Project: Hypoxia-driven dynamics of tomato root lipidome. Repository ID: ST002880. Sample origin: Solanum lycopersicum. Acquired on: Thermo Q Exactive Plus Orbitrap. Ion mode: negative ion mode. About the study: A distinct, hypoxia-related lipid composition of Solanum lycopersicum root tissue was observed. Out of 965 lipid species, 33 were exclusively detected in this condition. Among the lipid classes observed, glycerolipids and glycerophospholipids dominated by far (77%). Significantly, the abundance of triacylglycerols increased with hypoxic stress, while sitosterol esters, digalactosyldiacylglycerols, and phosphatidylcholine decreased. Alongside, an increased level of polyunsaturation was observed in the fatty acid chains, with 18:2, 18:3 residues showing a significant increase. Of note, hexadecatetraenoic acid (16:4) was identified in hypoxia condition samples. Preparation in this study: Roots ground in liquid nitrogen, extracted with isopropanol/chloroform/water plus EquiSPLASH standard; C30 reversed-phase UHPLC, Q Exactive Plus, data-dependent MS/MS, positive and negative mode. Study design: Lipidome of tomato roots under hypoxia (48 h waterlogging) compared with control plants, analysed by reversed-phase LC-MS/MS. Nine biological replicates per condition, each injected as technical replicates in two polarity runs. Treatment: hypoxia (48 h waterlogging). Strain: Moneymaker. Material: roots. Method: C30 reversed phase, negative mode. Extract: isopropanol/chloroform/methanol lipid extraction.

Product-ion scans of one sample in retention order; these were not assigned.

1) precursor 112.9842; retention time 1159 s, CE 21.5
68.994, 999
112.984, 104

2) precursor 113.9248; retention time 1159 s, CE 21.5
68.994, 999
69.998, 893
113.925, 845
97.930, 89
51.081, 24
57.033, 22

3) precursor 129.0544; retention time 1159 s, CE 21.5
70.033, 999
70.029, 542
85.028, 325
99.924, 238
95.127, 142

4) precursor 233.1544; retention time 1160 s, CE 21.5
233.154, 999
70.948, 78
201.940, 43
200.939, 36
188.942, 19
87.884, 14
54.968, 13

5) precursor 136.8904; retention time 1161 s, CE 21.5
136.890, 999
93.044, 131
93.033, 118

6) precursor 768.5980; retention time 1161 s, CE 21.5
112.984, 999
68.994, 119
72.932, 23
67.048, 21
478.542, 21

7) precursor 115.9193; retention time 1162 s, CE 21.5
115.919, 999
99.924, 114
70.854, 16

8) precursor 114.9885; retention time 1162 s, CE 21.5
99.924, 999
68.994, 519
97.930, 115
71.104, 101
71.099, 83
114.989, 47
108.038, 34
83.077, 33
60.014, 32

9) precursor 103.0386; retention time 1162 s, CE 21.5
57.033, 999
59.049, 277
103.039, 222
100.925, 196

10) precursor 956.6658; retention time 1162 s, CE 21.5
112.984, 999
68.994, 114

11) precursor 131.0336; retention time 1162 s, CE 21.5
113.925, 999
99.924, 530
87.044, 366
131.033, 196
85.064, 162

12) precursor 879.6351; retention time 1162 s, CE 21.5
843.675, 999
179.055, 477
209.974, 315
268.731, 255
121.148, 242
